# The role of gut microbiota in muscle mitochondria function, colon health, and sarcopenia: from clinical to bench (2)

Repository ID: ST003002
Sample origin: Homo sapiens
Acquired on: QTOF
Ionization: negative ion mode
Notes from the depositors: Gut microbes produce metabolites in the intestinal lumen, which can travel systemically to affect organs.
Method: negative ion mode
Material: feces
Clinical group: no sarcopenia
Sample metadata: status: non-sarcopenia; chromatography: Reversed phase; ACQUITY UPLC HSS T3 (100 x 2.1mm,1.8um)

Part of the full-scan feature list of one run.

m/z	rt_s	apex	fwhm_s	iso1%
147.861	741	6.4e2	2	-
218.876	741	6.0e2	3	-
141.936	741	4.0e2	4	-
168.835	741	3.8e2	5	-
135.896	741	6.2e2	10	-
134.867	741	6.1e2	2	-
94.981	741	5.0e2	6	-
201.835	741	3.7e2	2	-
168.913	742	9.8e2	7	-
166.835	742	8.8e2	6	-
170.910	742	6.2e2	5	-
172.882	742	6.2e2	9	-
250.874	742	2.7e2	4	-
190.852	742	9.3e2	5	-
173.886	742	5.9e2	4	-
92.929	742	5.7e2	4	-
182.930	742	4.4e2	8	-
193.816	743	1.1e3	20	-
955.967	743	8.4e2	5	-
171.889	743	8.4e2	4	-
146.867	743	5.5e2	2	-
198.808	743	5.4e2	22	-
144.870	743	5.1e2	2	-
208.825	743	3.9e2	5	-
163.840	743	3.1e2	3	-
202.941	743	3.0e2	3	-
97.932	743	9.0e2	10	-
216.854	743	7.7e2	7	-
196.811	743	3.8e2	22	-
192.850	743	3.8e2	3	-
256.845	743	3.3e2	4	-
241.793	744	8.3e2	10	-
270.808	744	4.2e2	2	-
243.790	744	5.5e2	11	-
217.853	744	3.7e2	4	-
253.845	744	3.4e2	9	-
520.909	744	2.5e2	4	-
217.870	745	5.3e2	3	-
134.866	745	5.2e2	4	-
218.875	745	4.6e2	6	-
200.904	745	4.1e2	4	-
280.866	745	3.9e2	10	-
363.941	745	3.5e2	4	-
232.874	745	3.3e2	7	-
245.895	745	1.2e3	4	-
198.907	745	1.1e3	18	-
277.770	745	4.9e2	9	-
161.914	745	4.3e2	6	-
222.952	746	1.2e3	14	-
216.880	746	6.9e2	8	-
115.921	746	4.7e2	28	-
257.924	746	3.8e2	5	-
217.866	746	4.3e2	4	-
202.941	746	3.0e2	4	-
274.918	747	3.0e2	6	-
201.834	747	4.9e2	7	-
259.816	748	9.9e2	9	-
141.017	748	5.3e2	13	-
141.937	748	4.0e2	5	-
254.857	749	3.8e2	5	-
179.910	749	3.7e2	5	-
277.892	749	2.7e2	4	-
132.867	750	2.8e2	6	-
363.940	751	2.7e2	2	-
161.843	751	2.3e2	3	-
201.905	751	4.0e2	14	-
146.966	752	1.1e3	16	-
197.930	752	4.9e2	15	-
297.733	752	3.1e2	3	-
226.825	752	3.0e2	3	-
217.863	752	3.4e2	5	-
200.905	753	3.3e2	7	-
119.947	753	4.4e2	21	-
158.847	754	6.7e2	23	-
201.890	754	3.4e2	9	-
184.884	754	3.1e2	3	-
163.839	754	3.0e2	8	-
181.839	755	3.5e2	7	-
179.841	755	7.3e2	15	-
981.016	756	3.1e2	13	-
255.862	756	3.0e2	4	-
177.845	756	8.0e2	13	-
122.894	756	5.0e2	13	-
170.911	756	2.6e2	2	-
223.848	757	7.7e2	14	-
127.871	757	6.3e2	13	-
134.866	757	4.9e2	10	-
201.835	757	3.1e2	4	-
125.874	758	8.7e2	11	-
180.831	759	3.4e2	12	-
181.937	759	3.6e2	12	-
196.885	760	7.3e2	10	-
183.877	761	5.3e2	25	-
983.990	761	3.9e2	36	-
218.905	762	5.6e2	19	-
297.732	762	2.7e2	5	-
1036.992	762	2.6e2	7	-
249.846	762	2.5e2	2	-
472.771	762	3.6e2	8	-
271.836	763	3.6e2	14	-
514.892	763	3.0e2	11	-
152.918	763	7.2e2	17	-
450.789	763	4.2e2	13	-
259.838	763	4.1e2	6	-
314.874	764	6.5e2	20	-
178.962	764	6.3e2	4	-
374.805	764	6.2e2	21	-
352.823	764	1.1e3	18	-
179.882	764	1.0e3	17	-
390.772	764	3.7e2	15	-
95.952	764	3.3e2	17	-
178.951	765	1.1e3	25	-
336.857	765	5.6e2	26	-
287.831	765	4.5e2	23	-
218.886	765	4.4e2	15	-
118.942	765	4.0e2	16	-
226.824	765	3.4e2	25	-
113.989	765	3.4e2	15	-
238.888	765	8.2e2	24	-
243.845	765	7.7e2	14	-
234.871	765	2.8e2	4	-
367.788	766	6.3e2	21	-
257.924	766	4.4e2	23	-
332.838	766	3.9e2	6	-
488.739	766	3.6e2	14	-
248.845	766	5.2e2	31	-
195.877	766	3.4e2	15	-
200.945	766	2.8e2	3	-
368.790	767	6.3e2	17	-
346.814	767	5.1e2	19	-
345.807	767	3.5e2	6	-
196.924	767	4.8e2	18	-
384.760	767	4.6e2	19	-
87.926	768	5.2e2	34	-
503.701	768	4.5e2	19	-
265.918	768	4.1e2	9	-
101.925	768	3.0e2	4	-
272.828	768	3.3e2	18	-
150.938	769	7.3e2	31	-
178.963	769	5.8e2	18	-
212.901	769	4.0e2	15	-
406.741	769	2.7e2	2	-
245.843	770	3.9e2	15	-
389.769	770	6.9e2	28	-
1036.992	771	2.8e2	4	-
270.829	771	8.6e2	28	-
180.831	771	3.9e2	35	-
198.808	772	3.0e2	15	-
134.895	774	3.0e2	3	-
249.840	775	3.1e2	7	-
329.841	775	6.2e2	32	-
1036.991	777	2.5e2	7	-
405.828	778	3.2e2	11	-
212.900	778	3.5e2	2	-
157.863	779	3.1e2	6	-
181.938	780	3.5e2	17	-
514.892	780	2.9e2	8	-
200.945	780	3.7e2	25	-
221.825	781	5.2e2	8	-
255.822	782	4.0e2	32	-
983.990	783	2.9e2	4	-
368.791	784	2.6e2	6	-
198.907	784	3.2e2	5	-
1036.991	784	2.9e2	3	-
157.863	785	3.5e2	4	-
124.891	785	3.2e2	2	-
245.866	785	6.4e2	15	-
221.824	785	6.2e2	9	-
955.970	786	3.0e2	5	-
223.822	786	4.5e2	11	-
154.918	786	2.6e2	3	-
113.989	787	3.1e2	5	-
187.861	787	4.9e2	21	-
152.917	787	3.2e2	3	-
273.827	788	3.0e2	2	-
130.944	790	3.6e2	4	-
114.934	790	3.5e2	5	-
203.857	791	3.7e2	24	-
981.015	792	3.4e2	19	-
305.797	795	5.1e2	39	-
393.893	796	3.2e2	8	-
283.263	796	4.1e2	6	-
983.990	796	3.0e2	3	-
216.879	796	2.6e2	4	-
185.876	797	4.0e2	30	-
223.823	797	3.3e2	5	-
223.821	798	2.7e2	3	-
181.938	802	3.7e2	5	-
59.015	803	3.1e2	6	-
393.892	803	3.8e2	2	-
87.926	803	3.3e2	16	-
168.913	803	2.5e2	4	-
329.842	804	2.8e2	5	-
81.954	806	3.0e2	10	-
183.877	807	3.1e2	27	-
1036.990	809	2.3e2	3	-
180.831	810	3.2e2	9	-
223.822	811	3.0e2	4	-
172.880	812	2.7e2	5	-
195.906	813	3.4e2	20	-
